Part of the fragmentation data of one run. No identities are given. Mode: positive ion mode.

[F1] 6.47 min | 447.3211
# major, over 30%
429.3097 447.3239
# moderate, 5 to 30%
145.1329 170.1171 184.1326 210.1479
# minor, up to 5%
107.0855 114.0906 161.1321 185.1322 203.1428 205.1588 208.1334 228.1589 238.1807 260.1994 430.2970

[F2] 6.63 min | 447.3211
# major, over 30%
447.3276
# moderate, 5 to 30%
170.1175 184.1341 210.1497 429.3065
# minor, up to 5%
53.9503 66.0117 70.9193 76.9452 79.9604 110.0079 115.0906 242.7858

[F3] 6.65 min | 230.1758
# major, over 30%
202.0858 202.1297 215.0852
# moderate, 5 to 30%
184.1200 205.0971

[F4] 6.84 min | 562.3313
# major, over 30%
562.3313
# moderate, 5 to 30%
156.1014 488.2939 526.3101 544.3209 545.3235
# minor, up to 5%
154.1221 157.1050 452.2732 470.2830 487.2999 489.2960 508.2988 525.3137 527.3121 543.3257

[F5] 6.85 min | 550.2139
# major, over 30%
122.0959 182.1170
# moderate, 5 to 30%
123.0992 164.1071 183.1205 468.9773
# minor, up to 5%
469.9833 490.1961

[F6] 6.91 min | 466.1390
# major, over 30%
83.0486 91.0528 106.0875 119.0846 129.0904 133.1005 151.0747 153.0332 161.0949 175.0737 188.9280 191.1061 197.0945 199.1107 253.1186 253.9482 261.1107 285.1120 285.1447 295.1325 339.1569 341.1354 369.1716 377.2003 419.1786 420.8121 421.1822 421.2573 427.2660 429.1902 429.3144 433.1470 433.1932 434.1763 447.2048 448.3401

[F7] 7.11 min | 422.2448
# major, over 30%
390.2184
# moderate, 5 to 30%
422.2445

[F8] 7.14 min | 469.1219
# major, over 30%
169.0127 174.0670 175.0747
# moderate, 5 to 30%
186.0153 300.9712 326.9504 342.0724
# minor, up to 5%
176.0781 324.0625

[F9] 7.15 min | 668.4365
# major, over 30%
668.4382
# moderate, 5 to 30%
51.0777 56.0819 62.8927 88.0395 119.1092 134.8684 141.1102 155.1067 178.1109 179.1071 180.1847 181.2210 199.2540 215.1269 298.2025 329.8607 336.2551 354.2629 394.2960 452.7558 452.8137 521.0935 650.4249

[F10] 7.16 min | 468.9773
# major, over 30%
468.9769
# moderate, 5 to 30%
169.0128 174.0672 175.0747
# minor, up to 5%
170.0162 176.0782 186.0156 300.9714 324.0622 326.9507 342.0724

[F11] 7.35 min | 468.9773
# major, over 30%
468.9763
# moderate, 5 to 30%
169.0126 174.0670
# minor, up to 5%
175.0746 176.0782 186.0153 300.9707 326.9502 342.0719

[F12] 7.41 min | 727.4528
# major, over 30%
727.4504
# moderate, 5 to 30%
709.4424 710.4444
# minor, up to 5%
73.0944 80.0575 80.9386 121.0956 149.1355 149.9539 251.9278 445.1425 477.3331 487.0040 541.6212 691.4393 721.4555

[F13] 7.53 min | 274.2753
# major, over 30%
274.2734
# minor, up to 5%
106.0859 256.2628

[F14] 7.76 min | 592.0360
# major, over 30%
372.1473 374.1445 592.0341
# moderate, 5 to 30%
258.1245 354.1371 454.0714 574.0238
# minor, up to 5%
96.0802 240.1143 260.1209 429.9903

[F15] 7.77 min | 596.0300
# major, over 30%
374.1447 375.1478 376.1423 596.0294
# moderate, 5 to 30%
96.0802 258.1245 259.1285 260.1214 356.1342 372.1476 373.1507 456.0691 578.0187
# minor, up to 5%
110.0959 261.1252 377.1451 413.9771 454.0710 577.0251

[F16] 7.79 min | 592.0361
# major, over 30%
372.1476 374.1445 592.0345
# moderate, 5 to 30%
96.0801 258.1245 354.1371 373.1503 454.0716 574.0229
# minor, up to 5%
260.1212 411.9802 429.9915 452.0768

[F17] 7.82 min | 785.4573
# major, over 30%
725.4332 785.4570
# moderate, 5 to 30%
224.9227 689.4155 707.4240 726.4324 767.4473
# minor, up to 5%
671.4124 708.4364

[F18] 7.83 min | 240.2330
# major, over 30%
240.2312
# minor, up to 5%
183.1739

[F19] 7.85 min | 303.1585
# major, over 30%
243.1372 245.1164 303.1606
# moderate, 5 to 30%
69.0331 149.0956 151.0749 173.0954 175.1113 177.0905 201.0906 201.1268 203.1062 215.1059 215.1425 217.1217 219.1010 225.1273 227.1063 229.1213 243.1022 257.1529 261.1474 271.1316 285.1495 285.1837
# minor, up to 5%
97.0643 161.0954 171.0801 177.0544 187.1110 199.1108 211.1113 229.0856 243.1753 267.1385 267.1730

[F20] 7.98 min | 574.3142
# major, over 30%
298.2003 538.3356
# moderate, 5 to 30%
184.0721 230.1379 260.1484
# minor, up to 5%
104.1063 212.1274 280.1897 384.0426 520.3253 556.1555 556.3307

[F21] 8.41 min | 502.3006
# major, over 30%
121.1005 159.1163 440.2784 466.3101 470.2180 502.3062
# moderate, 5 to 30%
57.9376 70.0850 93.0696 98.0959 104.1069 107.0849 109.1006 112.1115 119.0856 131.9214 133.1009 133.8695 135.1162 142.9292 147.0801 147.1165 147.1655 149.0952 165.0894 175.0749 247.1125 250.1285 254.9308 310.7816 321.8931 464.2404 473.1776 484.2391

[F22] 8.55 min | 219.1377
# major, over 30%
219.1388
# minor, up to 5%
159.1165 177.0906 187.1113 190.0986 204.1152 209.0390

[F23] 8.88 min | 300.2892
# major, over 30%
300.2885
# minor, up to 5%
104.0700

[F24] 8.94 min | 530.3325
# major, over 30%
432.3458
# moderate, 5 to 30%
270.2056 271.2104
# minor, up to 5%
95.0854 109.1016 133.1012 173.1328 184.0742 226.1812 347.2574 450.3285 494.3643 528.0051

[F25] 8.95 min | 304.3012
# major, over 30%
304.2989
# moderate, 5 to 30%
212.2366
# minor, up to 5%
91.0537 286.1886 292.0291

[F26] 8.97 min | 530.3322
# major, over 30%
432.3465
# moderate, 5 to 30%
133.1018 270.2075 368.0324 450.3248 494.1086 528.0049
# minor, up to 5%
95.0859 97.0649 107.0856 109.0649 109.1012 119.0855 147.1172 157.1011 184.0728 202.0653 203.1077 233.1169 269.2296 383.1007 408.2585 517.0355

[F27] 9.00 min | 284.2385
# major, over 30%
284.2364
# minor, up to 5%
264.0581 266.1619 268.0529 269.1330

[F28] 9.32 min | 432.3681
# major, over 30%
432.3661
# minor, up to 5%
73.8876 95.0849 99.9613 109.0638 119.0853 121.0645 125.0953 138.0545 145.8866 149.0957 159.1152 161.0945 174.1047 192.9935 210.8850 228.1069 232.2662 284.1776 284.7252 314.3682 322.1894 343.3010 376.2361 414.3031

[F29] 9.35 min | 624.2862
# major, over 30%
525.3151 526.3099 624.2855
# moderate, 5 to 30%
508.2995 606.2756
# minor, up to 5%
156.1012 434.2612 490.2885 507.3043 588.2651

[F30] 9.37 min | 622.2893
# major, over 30%
524.3110 622.2862
# moderate, 5 to 30%
506.3004 604.2769
# minor, up to 5%
156.1013 488.2850 525.3143

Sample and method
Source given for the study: environmental samples
MS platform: LTQ Orbitrap Elite
Method: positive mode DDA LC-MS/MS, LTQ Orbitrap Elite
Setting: coastal pier, diel sampling
Extract: PPL solid-phase extraction
Material: seawater dissolved organic matter
Data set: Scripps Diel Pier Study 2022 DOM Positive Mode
